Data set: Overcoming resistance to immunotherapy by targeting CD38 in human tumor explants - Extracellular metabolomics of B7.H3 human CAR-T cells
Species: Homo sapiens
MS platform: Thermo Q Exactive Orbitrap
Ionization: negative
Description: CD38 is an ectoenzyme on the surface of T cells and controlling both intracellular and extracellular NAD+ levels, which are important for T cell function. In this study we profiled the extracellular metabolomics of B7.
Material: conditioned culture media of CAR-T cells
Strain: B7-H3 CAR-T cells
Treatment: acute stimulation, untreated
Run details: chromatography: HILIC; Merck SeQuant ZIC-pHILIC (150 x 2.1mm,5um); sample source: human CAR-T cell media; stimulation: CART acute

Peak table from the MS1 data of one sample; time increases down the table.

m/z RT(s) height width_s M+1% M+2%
110.024 318 9.4e5 38 - -
75.009 318 5.8e5 34 - -
450.160 318 2.7e5 11 - -
91.037 319 1.9e6 8 - -
91.050 319 4.8e5 15 - -
162.056 319 4.0e5 22 - -
91.046 319 3.5e5 11 - -
140.035 319 2.5e5 53 - -
142.051 320 1.3e6 48 - -
172.987 320 3.0e5 16 - -
105.019 320 2.4e5 39 - -
216.087 321 1.4e6 48 - -
118.039 321 5.4e5 7 - -
289.056 321 4.1e5 22 - -
217.035 321 3.9e5 46 - -
285.024 321 3.4e5 20 - -
182.045 321 3.2e5 10 - -
74.025 321 2.9e5 48 - -
116.035 321 2.2e5 20 - -
103.040 323 1.8e6 53 - -
263.051 323 4.2e5 15 - -
247.062 323 4.0e5 14 - -
197.005 323 3.4e5 13 - -
152.035 323 2.9e5 16 - -
357.046 323 2.7e5 39 - -
371.062 323 2.6e5 11 - -
246.066 323 2.3e5 9 - -
247.045 324 8.0e5 38 - -
288.107 324 6.2e5 11 - -
288.950 324 2.7e5 14 - -
507.202 324 2.7e5 23 - -
214.108 324 2.7e5 49 - -
272.882 324 2.2e5 25 - -
171.077 324 2.2e5 10 - -
130.081 325 2.3e6 21 - -
130.126 325 1.2e6 17 - -
100.985 325 1.2e6 251 - -
111.008 325 8.9e5 17 - -
160.061 325 6.6e5 38 - -
236.105 325 4.8e5 20 - -
80.012 325 4.3e5 82 - -
390.130 325 3.0e5 15 - -
198.113 325 2.9e5 6 - -
256.093 325 2.5e5 14 - -
230.120 325 2.4e5 9 - -
143.035 325 2.3e5 11 - -
321.063 325 2.2e5 9 - -
237.124 326 2.3e6 88 14 -
183.006 326 6.9e5 13 - -
448.162 326 5.4e5 14 - -
248.973 326 3.6e5 10 - -
463.072 326 3.5e5 14 - -
301.072 326 2.8e5 6 - -
228.931 326 2.6e5 20 - -
296.099 326 2.5e5 18 - -
329.051 326 2.4e5 22 - -
236.032 326 2.3e5 15 - -
302.056 327 2.3e6 10 - -
278.124 327 1.3e6 10 - -
302.068 327 6.7e5 13 - -
396.114 327 3.0e5 33 - -
462.038 327 2.7e5 18 - -
185.003 327 2.6e5 13 - -
132.091 328 2.4e6 18 11 -
130.094 328 2.3e6 15 - -
328.980 328 1.5e6 14 15 -
250.007 328 1.1e6 11 - -
98.024 328 9.2e5 205 - -
144.030 328 6.3e5 22 - -
327.984 328 4.5e5 13 - -
169.098 328 4.4e5 237 - -
149.034 328 3.6e5 6 - -
232.134 328 3.1e5 23 - -
170.118 328 2.9e5 30 - -
99.008 329 4.6e5 16 - -
265.057 329 3.0e5 16 - -
323.156 329 2.4e5 15 - -
319.096 329 2.1e5 8 - -
173.026 331 4.5e5 13 - -
188.092 331 3.7e5 33 - -
103.015 332 1.3e6 11 - -
170.079 332 8.9e5 16 - -
136.101 332 6.3e5 16 - -
165.040 332 6.2e5 41 - -
317.101 332 3.9e5 15 - -
154.051 332 3.2e5 50 - -
226.075 332 3.1e5 15 - -
131.084 333 2.2e6 17 - -
263.022 333 2.0e6 22 14 -
463.035 333 7.1e5 29 - -
390.157 333 5.6e5 11 - -
170.997 333 5.2e5 11 - -
243.066 333 3.9e5 10 - -
183.029 333 3.5e5 17 - -
149.994 333 3.1e5 230 - -
113.035 333 3.0e5 6 - -
207.077 333 2.7e5 20 - -
127.003 333 2.5e5 36 - -
225.088 333 2.4e5 39 - -
135.945 334 2.5e6 33 - -
172.957 334 2.4e6 47 - -
198.149 334 1.9e6 16 16 -
224.092 334 1.4e6 10 - -
283.163 334 1.2e6 17 - -
154.947 334 9.4e5 45 - -
242.139 334 8.4e5 11 - -
130.104 334 8.2e5 11 - -
158.082 334 7.3e5 26 - -
240.028 334 6.5e5 17 - -
180.103 334 3.9e5 15 - -
276.044 334 3.4e5 20 - -
301.056 334 2.2e5 31 - -
166.054 335 2.3e6 192 - -
130.128 335 9.7e5 14 - -
150.023 335 4.5e5 28 - -
216.056 335 4.2e5 17 - -
198.113 335 2.7e5 10 - -
242.024 335 2.5e5 22 - -
114.024 336 5.7e5 7 - -
276.931 336 2.6e5 23 - -
351.019 336 2.3e5 22 - -
188.939 336 2.2e5 33 - -
200.092 338 3.8e5 38 - -
173.957 338 2.3e5 47 - -
117.055 338 2.2e5 21 - -
389.161 338 2.1e5 11 - -
130.082 339 2.6e6 22 - -
298.989 339 1.7e6 7 - -
217.052 339 1.6e6 22 - -
232.924 339 1.0e6 11 - -
353.049 339 3.4e5 6 - -
194.939 339 2.7e5 15 - -
114.056 339 2.4e5 9 - -
507.202 339 2.3e5 21 - -
201.057 340 1.6e6 28 - -
156.102 340 6.7e5 18 - -
174.077 340 2.8e5 28 - -
231.068 340 2.6e5 32 - -
116.959 341 2.6e5 59 - -
228.051 341 2.5e5 33 - -
137.035 341 2.2e5 17 - -
96.969 344 4.1e5 86 - -
89.021 346 2.1e6 17 - -
310.096 346 6.6e5 34 - -
162.960 346 3.7e5 26 - -
124.040 347 4.3e5 37 - -
200.061 347 3.6e5 28 - -
187.025 347 3.3e5 39 - -
187.032 348 1.5e6 28 - -
187.034 348 1.2e6 7 - -
198.954 348 4.9e5 48 - -
186.054 348 3.6e5 14 - -
186.972 348 2.8e5 18 - -
258.920 349 5.7e5 41 - -
89.046 350 7.4e5 10 - -
201.037 350 4.0e5 18 - -
139.975 350 2.7e5 28 - -
281.150 350 2.5e5 33 - -
256.028 351 5.2e5 20 - -
214.052 351 2.8e5 32 - -
348.167 351 2.2e5 15 - -
130.126 352 6.4e5 11 - -
89.015 352 5.6e5 23 - -
300.039 352 2.3e5 37 - -
89.001 354 7.0e5 9 - -
89.033 354 4.9e5 19 - -
256.046 354 2.6e5 9 - -
444.940 354 2.5e5 19 - -
128.072 355 5.9e5 33 - -
233.083 355 4.2e5 25 - -
139.051 355 2.1e5 14 - -
366.963 356 1.1e6 22 21 -
261.078 356 7.8e5 18 - -
133.031 356 5.1e5 45 - -
289.985 356 4.6e5 16 - -
290.982 356 3.9e5 16 - -
402.072 356 2.6e5 24 - -
298.913 356 2.3e5 16 - -
269.978 357 1.9e6 24 - -
246.066 357 1.2e6 15 - -
244.063 357 1.1e6 18 - -
130.071 357 8.1e5 11 - -
130.048 357 7.9e5 13 - -
170.079 357 7.5e5 14 - -
198.040 357 6.5e5 47 - -
130.103 357 6.0e5 15 - -
272.971 357 5.7e5 21 - -
344.975 357 5.5e5 14 - -
409.024 357 3.3e5 17 - -
347.956 357 3.2e5 18 - -
257.924 357 2.6e5 16 - -
324.092 357 2.6e5 10 - -
317.101 357 2.5e5 10 - -
195.905 357 2.4e5 6 - -
301.056 357 2.3e5 19 - -
171.030 357 2.2e5 9 - -
145.014 358 2.4e6 36 - -
130.127 358 9.8e5 13 - -
130.095 358 8.4e5 14 - -
237.005 358 7.0e5 21 - -
